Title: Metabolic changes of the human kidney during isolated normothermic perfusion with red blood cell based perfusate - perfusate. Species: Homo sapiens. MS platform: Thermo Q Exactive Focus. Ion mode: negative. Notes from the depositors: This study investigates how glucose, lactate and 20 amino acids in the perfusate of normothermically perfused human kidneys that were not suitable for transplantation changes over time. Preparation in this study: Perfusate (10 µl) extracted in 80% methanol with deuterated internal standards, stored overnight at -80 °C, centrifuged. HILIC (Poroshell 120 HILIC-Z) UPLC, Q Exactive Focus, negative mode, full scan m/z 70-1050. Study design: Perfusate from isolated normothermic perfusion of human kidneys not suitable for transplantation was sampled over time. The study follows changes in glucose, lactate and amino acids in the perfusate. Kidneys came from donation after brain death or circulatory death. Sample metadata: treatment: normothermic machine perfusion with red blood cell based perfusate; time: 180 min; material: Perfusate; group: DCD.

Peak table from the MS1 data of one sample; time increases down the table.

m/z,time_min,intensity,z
276.988,10.88,4.5e4,-
185.989,10.88,4.3e4,-
418.132,10.88,3.2e4,-
166.980,10.89,4.0e4,-
364.065,10.89,2.9e4,-
213.964,10.89,2.8e4,-
465.971,10.90,4.1e4,-
119.000,10.91,5.0e4,-
220.119,10.91,5.5e4,-
369.982,10.92,2.1e5,-
175.013,10.92,1.3e5,-
258.005,10.92,2.7e4,-
348.173,10.93,3.0e4,-
182.997,10.94,8.2e4,-
122.033,10.94,3.7e4,-
125.900,10.94,3.1e4,-
697.008,10.96,1.9e5,-
637.086,10.96,3.7e4,1
317.539,10.96,3.6e4,-
329.990,10.96,2.8e4,-
493.072,10.96,2.7e4,-
368.985,10.97,1.9e5,-
696.010,10.97,1.8e5,-
111.000,10.97,6.4e4,-
617.076,10.97,2.8e4,-
635.086,10.97,1.8e5,1
634.088,10.97,1.6e5,-
698.007,10.97,1.0e5,1
328.992,10.98,2.9e4,-
452.045,10.98,2.8e4,-
204.051,10.99,3.3e4,-
140.986,10.99,4.8e4,-
344.006,11.00,9.3e4,1
316.541,11.00,6.1e4,-
433.132,11.00,5.1e4,-
302.005,11.00,3.3e4,-
270.868,11.00,3.3e4,-
96.986,11.00,3.2e4,-
175.937,11.00,3.1e4,-
455.071,11.01,2.1e5,1
188.056,11.01,1.3e5,-
317.040,11.01,8.2e4,-
194.927,11.01,6.9e4,-
112.098,11.01,6.8e4,-
239.094,11.01,4.4e4,-
176.933,11.01,2.6e4,-
156.088,11.02,1.6e5,-
155.078,11.02,1.5e5,-
159.095,11.02,6.6e4,-
252.915,11.02,6.2e4,-
282.962,11.02,3.7e4,-
272.866,11.02,3.1e4,-
138.074,11.02,3.8e4,-
196.885,11.02,3.6e4,-
695.012,11.03,8.8e4,-
139.080,11.03,7.8e4,-
505.101,11.03,5.5e4,1
233.103,11.03,5.2e4,-
179.073,11.03,4.6e4,-
202.072,11.03,4.2e4,-
155.081,11.03,3.1e4,-
164.513,11.03,2.0e5,-
173.499,11.03,1.9e5,-
444.177,11.03,9.8e4,-
370.979,11.03,7.6e4,-
190.035,11.03,3.6e4,-
125.900,11.03,3.4e4,-
494.056,11.03,3.3e4,-
168.028,11.03,3.2e4,-
405.028,11.03,2.8e4,-
202.036,11.04,7.3e4,-
98.967,11.04,4.2e4,-
166.980,11.04,3.7e4,-
305.099,11.04,3.6e4,-
148.050,11.04,2.9e4,-
174.994,11.05,1.3e5,-
174.497,11.05,1.2e5,-
445.968,11.05,4.5e4,-
314.993,11.06,2.7e4,-
393.662,11.06,5.9e4,-
140.986,11.07,4.4e4,-
119.071,11.08,4.0e4,-
339.015,11.08,3.3e4,-
122.032,11.08,3.8e4,-
677.039,11.09,1.5e5,1
174.040,11.09,1.6e5,-
384.045,11.09,1.6e5,-
216.070,11.09,1.1e5,-
98.956,11.09,8.9e4,-
444.970,11.09,6.3e4,-
221.067,11.09,4.3e4,-
503.035,11.09,4.2e4,1
338.518,11.09,3.3e4,-
140.986,11.10,4.4e4,-
583.173,11.10,2.9e4,-
115.040,11.11,1.9e5,-
164.068,11.11,3.3e4,-
127.040,11.11,2.7e4,-
338.017,11.12,6.7e4,-
335.035,11.12,3.6e4,-
644.091,11.12,3.2e4,-
178.963,11.12,2.8e4,-
476.083,11.12,5.4e4,-
465.995,11.12,4.5e4,-
114.934,11.12,3.4e4,-
157.021,11.13,1.9e5,-
201.025,11.13,1.0e5,-
159.066,11.13,9.6e4,-
487.129,11.13,9.2e4,-
328.867,11.13,6.1e4,-
134.054,11.13,3.0e4,-
217.071,11.13,2.9e4,-
273.073,11.13,1.2e5,-
288.083,11.13,4.7e4,-
140.986,11.13,3.9e4,-
299.566,11.13,3.8e4,-
428.001,11.13,3.2e4,-
600.138,11.14,4.1e4,-
156.523,11.15,1.7e5,-
122.033,11.15,4.1e4,-
504.994,11.15,5.4e4,-
328.875,11.15,5.1e4,-
98.967,11.15,5.0e4,-
411.020,11.15,3.2e4,-
96.986,11.15,2.8e4,-
663.058,11.15,2.6e4,-
88.040,11.16,2.2e5,-
321.041,11.16,1.2e5,2
646.256,11.16,5.2e4,1
393.043,11.16,4.6e4,-
203.104,11.16,4.3e4,-
486.060,11.16,4.0e4,2
172.061,11.16,2.8e4,-
161.045,11.16,2.4e5,-
643.089,11.16,7.9e4,-
212.005,11.16,4.8e4,-
358.144,11.16,4.5e4,-
467.993,11.16,4.3e4,-
377.025,11.16,4.0e4,-
165.509,11.16,3.3e4,-
135.030,11.17,5.5e4,-
473.075,11.17,5.3e4,2
411.033,11.17,4.1e4,-
495.051,11.17,3.6e4,-
502.938,11.17,2.6e4,-
247.093,11.17,1.5e5,-
164.510,11.17,1.2e5,-
334.027,11.17,1.1e5,-
187.072,11.17,4.4e4,-
308.552,11.17,3.5e4,-
122.025,11.17,3.3e4,-
118.023,11.17,3.1e4,-
88.012,11.18,3.7e4,-
269.009,11.18,2.8e4,-
88.040,11.19,2.1e5,-
661.068,11.19,3.3e4,-
369.060,11.19,6.9e4,-
340.021,11.19,6.7e4,2
160.935,11.19,3.0e4,-
229.083,11.19,2.9e4,-
472.573,11.20,1.6e5,-
147.066,11.20,1.2e5,-
117.056,11.20,4.0e4,-
331.528,11.20,3.7e4,-
349.098,11.20,8.0e4,-
166.509,11.20,7.1e4,-
159.114,11.20,6.4e4,-
119.069,11.20,5.3e4,-
425.017,11.21,1.1e5,-
291.216,11.21,8.4e4,-
168.006,11.21,5.4e4,-
77.298,11.21,5.1e4,-
244.001,11.21,4.9e4,-
722.069,11.21,4.3e4,-
505.040,11.21,3.5e4,-
515.032,11.21,3.4e4,-
681.047,11.21,3.2e4,-
494.049,11.21,2.0e5,2
217.003,11.21,2.0e5,-
311.019,11.21,7.3e4,-
169.976,11.21,5.7e4,-
122.033,11.21,4.6e4,-
659.569,11.21,3.6e4,-
83.012,11.21,2.9e4,-
989.095,11.22,3.9e4,-
131.035,11.23,1.7e5,-
165.009,11.23,1.3e5,-
290.947,11.23,6.6e4,-
291.212,11.23,5.3e4,-
233.078,11.23,2.7e4,-
721.066,11.23,1.5e5,-
660.070,11.23,1.1e5,-
637.591,11.23,4.6e4,2
142.051,11.23,3.1e4,-
504.936,11.23,2.6e4,-
337.019,11.24,8.0e4,-
163.956,11.24,5.2e4,-
119.001,11.24,5.0e4,-
125.986,11.24,2.6e4,-
328.872,11.24,7.7e4,-
290.951,11.24,7.0e4,-
329.194,11.24,6.7e4,-
291.220,11.24,6.1e4,-
946.145,11.24,4.4e4,-
421.042,11.25,1.8e5,-
618.112,11.25,7.1e4,-
687.139,11.25,4.6e4,-
366.985,11.25,4.5e4,-
122.033,11.25,4.4e4,-
96.986,11.25,3.1e4,-
92.975,11.25,5.0e4,-
125.900,11.25,3.2e4,-
123.022,11.26,1.8e5,-
164.071,11.26,2.7e4,-
88.040,11.27,1.9e5,-
130.948,11.27,1.4e5,-
160.061,11.27,5.7e4,-
423.039,11.27,5.4e4,-
308.552,11.28,2.8e4,-
287.943,11.28,2.7e4,-
123.027,11.29,5.3e4,-
125.900,11.29,3.2e4,-
185.989,11.30,4.0e4,-
119.070,11.30,5.3e4,-
416.096,11.30,3.5e4,-
215.032,11.30,2.7e4,-
140.917,11.32,8.4e4,-
122.907,11.32,7.0e4,-
125.024,11.34,2.7e4,-
125.900,11.35,3.7e4,-
180.066,11.35,3.1e4,-
228.876,11.35,3.7e4,-
212.971,11.35,2.8e4,-
387.997,11.36,2.0e5,1
171.006,11.36,6.7e4,-
118.999,11.36,4.8e4,-
364.055,11.36,4.1e4,-
461.981,11.37,1.2e5,1
418.031,11.37,9.3e4,-
420.027,11.37,3.1e4,-
252.876,11.37,2.8e4,-
126.056,11.37,6.7e4,-
310.054,11.37,5.4e4,-
136.892,11.37,5.3e4,-
226.072,11.37,4.1e4,-
235.896,11.37,3.6e4,-
198.077,11.38,2.9e4,-
96.986,11.38,2.9e4,-
96.976,11.40,1.1e5,-
119.070,11.40,4.2e4,-
237.894,11.40,3.3e4,-
154.947,11.40,3.3e4,-
424.077,11.40,3.1e4,-
249.098,11.40,3.1e4,-
167.011,11.40,2.7e4,-
503.162,11.41,2.4e5,1
175.036,11.41,8.3e4,-
349.074,11.41,2.9e4,-
200.950,11.41,2.6e4,-
132.030,11.42,1.1e5,-
555.154,11.42,1.0e5,1
615.174,11.42,4.8e4,-
461.078,11.42,4.0e4,-
176.949,11.42,3.5e4,-
172.958,11.42,2.2e5,-
370.061,11.42,6.2e4,-
96.977,11.42,4.3e4,-
195.051,11.43,8.6e4,-
186.986,11.43,7.7e4,-
232.979,11.43,5.2e4,-
245.015,11.43,4.7e4,-
250.878,11.43,2.7e4,-
292.114,11.43,2.6e4,-
235.953,11.43,5.8e4,-
210.992,11.43,5.7e4,-
151.026,11.43,4.5e4,-
237.949,11.43,3.4e4,-
348.104,11.44,1.3e5,-
167.057,11.44,1.3e5,-
156.005,11.44,1.1e5,-
247.990,11.44,8.5e4,-
142.979,11.44,8.0e4,-
644.188,11.44,3.0e4,-
135.895,11.44,2.7e4,-
110.985,11.45,8.3e4,-
202.946,11.45,4.7e4,-
436.059,11.45,4.0e4,-
125.900,11.45,3.6e4,-
140.986,11.45,5.0e4,-
331.114,11.45,4.8e4,-
125.900,11.45,3.7e4,-
152.986,11.45,2.8e4,-
190.036,11.46,6.2e4,-
76.970,11.46,5.4e4,-
225.008,11.46,3.7e4,-
122.033,11.46,3.3e4,-
181.009,11.46,3.2e4,-
231.014,11.46,2.7e4,-
90.010,11.46,2.7e4,-
119.000,11.48,4.9e4,-
389.029,11.48,4.9e4,-
308.061,11.48,4.2e4,-
303.083,11.48,4.2e4,-
147.946,11.48,3.3e4,-
227.104,11.48,3.0e4,-
158.993,11.48,1.5e5,-
205.072,11.48,9.6e4,-
189.088,11.48,7.3e4,-
189.077,11.48,7.2e4,-
142.996,11.48,7.0e4,-
166.015,11.49,3.4e4,-
311.086,11.50,9.3e4,-
100.985,11.50,7.8e4,-
465.010,11.50,4.0e4,-
281.014,11.50,3.4e4,-
168.050,11.50,1.1e5,-
202.036,11.50,1.0e5,-
576.190,11.50,5.7e4,-
119.070,11.50,4.7e4,-
463.012,11.50,3.6e4,-
159.078,11.52,4.7e4,-
95.980,11.53,9.0e4,-
228.004,11.53,4.5e4,-
266.998,11.53,2.9e4,-
191.056,11.53,1.1e5,-
196.902,11.53,5.1e4,-
290.088,11.54,2.2e5,-
167.983,11.54,8.4e4,-
159.965,11.54,4.5e4,-
232.046,11.54,4.2e4,-
143.915,11.54,3.8e4,-
368.040,11.54,2.8e4,-
371.086,11.55,9.4e4,-
252.924,11.55,4.5e4,-
218.031,11.55,4.5e4,-
189.004,11.55,4.3e4,-
272.097,11.55,3.5e4,-
157.014,11.55,3.0e4,-
403.076,11.55,2.8e4,-
175.025,11.55,2.2e5,-
192.911,11.55,5.2e4,-
204.015,11.55,5.1e4,-
386.050,11.55,4.1e4,-
284.919,11.55,3.6e4,-
272.883,11.55,3.6e4,-
144.975,11.55,3.5e4,-
154.015,11.55,3.4e4,-
111.947,11.55,2.8e4,-
210.910,11.56,3.2e4,-
98.972,11.57,2.0e5,-
195.906,11.57,1.6e5,-
162.041,11.57,1.1e5,-
274.872,11.57,7.0e4,-
159.030,11.57,4.9e4,-
246.950,11.57,4.8e4,-
306.083,11.57,4.2e4,-
388.084,11.57,3.6e4,-
203.916,11.57,3.5e4,-
370.054,11.57,3.3e4,-
236.929,11.57,2.7e4,-
194.946,11.57,2.0e5,-
389.061,11.57,1.9e5,1
178.973,11.57,1.3e5,-
254.913,11.57,6.5e4,-
176.936,11.57,5.6e4,-
294.993,11.57,3.4e4,-
233.030,11.57,2.8e4,-
178.952,11.58,7.5e4,-
238.918,11.58,5.3e4,-
288.950,11.58,4.9e4,-
258.877,11.58,4.6e4,-
203.020,11.58,3.8e4,-
232.998,11.58,3.8e4,-
178.905,11.58,2.9e4,-
455.081,11.58,6.8e4,-
197.895,11.58,6.1e4,-
181.900,11.58,5.9e4,-
274.824,11.58,5.7e4,-
298.894,11.58,3.2e4,-
389.050,11.59,1.1e5,-
314.889,11.59,1.1e5,-
159.077,11.59,4.3e4,-
330.911,11.59,4.3e4,-
161.009,11.59,3.2e4,-
234.933,11.60,1.6e5,-
314.899,11.60,1.2e5,-
386.039,11.60,9.9e4,-
140.986,11.60,4.3e4,-
370.910,11.60,4.1e4,-
207.014,11.60,3.3e4,-
143.970,11.60,3.0e4,-
123.902,11.61,1.0e5,-
202.948,11.61,6.1e4,-
484.025,11.62,3.2e4,-
292.926,11.63,6.1e4,-
125.900,11.63,4.5e4,-
274.938,11.64,5.1e4,-
119.070,11.64,4.4e4,-
89.991,11.65,5.2e4,-
504.994,11.65,8.9e4,-
